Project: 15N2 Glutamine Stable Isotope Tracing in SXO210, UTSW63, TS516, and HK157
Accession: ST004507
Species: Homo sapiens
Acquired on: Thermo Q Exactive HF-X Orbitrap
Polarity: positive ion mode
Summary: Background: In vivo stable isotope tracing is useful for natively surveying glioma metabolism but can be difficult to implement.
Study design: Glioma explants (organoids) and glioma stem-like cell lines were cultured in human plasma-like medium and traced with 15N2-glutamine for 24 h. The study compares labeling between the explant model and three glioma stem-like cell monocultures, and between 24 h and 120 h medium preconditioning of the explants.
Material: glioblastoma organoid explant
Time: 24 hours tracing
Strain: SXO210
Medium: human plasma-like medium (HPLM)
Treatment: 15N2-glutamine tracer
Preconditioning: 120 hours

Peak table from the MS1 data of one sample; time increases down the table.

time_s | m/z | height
864 | 75.100 | 5.1e4
864 | 175.090 | 4.9e4
864 | 212.070 | 4.1e4
864 | 540.330 | 3.8e4
865 | 402.178 | 6.4e5
865 | 204.044 | 6.3e5
865 | 146.980 | 4.6e5
865 | 447.115 | 4.5e5
865 | 223.063 | 3.9e5
865 | 226.180 | 2.4e5
865 | 240.011 | 2.2e5
865 | 375.936 | 2.1e5
865 | 313.142 | 1.9e5
865 | 113.071 | 1.9e5
865 | 281.967 | 1.8e5
865 | 203.060 | 1.7e5
865 | 293.097 | 1.5e5
865 | 129.066 | 1.4e5
865 | 194.084 | 1.4e5
865 | 405.198 | 1.3e5
865 | 502.372 | 1.3e5
865 | 200.058 | 1.3e5
865 | 239.027 | 1.1e5
865 | 359.027 | 1.1e5
865 | 213.093 | 8.2e4
865 | 112.050 | 7.6e4
865 | 127.050 | 7.6e4
865 | 111.092 | 7.4e4
865 | 433.330 | 7.3e4
865 | 120.065 | 7.3e4
865 | 148.097 | 7.2e4
865 | 352.971 | 7.1e4
865 | 297.159 | 7.0e4
865 | 296.102 | 6.8e4
865 | 115.095 | 6.0e4
865 | 300.469 | 5.9e4
865 | 198.123 | 5.4e4
865 | 388.253 | 5.2e4
865 | 107.089 | 4.7e4
865 | 358.828 | 4.4e4
865 | 259.128 | 4.3e4
865 | 192.014 | 4.1e4
865 | 178.986 | 4.0e4
865 | 263.027 | 3.9e4
865 | 161.050 | 3.8e4
866 | 429.087 | 6.3e5
866 | 222.000 | 6.1e5
866 | 198.001 | 2.9e5
866 | 468.853 | 1.4e5
866 | 257.967 | 1.0e5
866 | 143.039 | 9.3e4
866 | 122.057 | 9.2e4
866 | 307.018 | 7.9e4
866 | 386.152 | 7.8e4
866 | 212.039 | 7.7e4
866 | 240.094 | 6.8e4
866 | 98.060 | 5.4e4
866 | 215.094 | 5.0e4
866 | 252.048 | 4.8e4
866 | 212.104 | 4.3e4
867 | 225.200 | 1.7e5
867 | 293.988 | 1.0e5
867 | 190.071 | 5.5e4
867 | 370.982 | 4.1e4
867 | 122.091 | 4.1e4
867 | 263.087 | 3.9e4
868 | 212.103 | 1.2e5
868 | 258.022 | 7.4e4
868 | 122.089 | 5.8e4
868 | 212.113 | 4.6e4
869 | 315.079 | 3.1e5
869 | 212.153 | 1.4e5
869 | 417.864 | 8.7e4
869 | 284.221 | 7.1e4
869 | 166.086 | 7.0e4
869 | 76.076 | 4.5e4
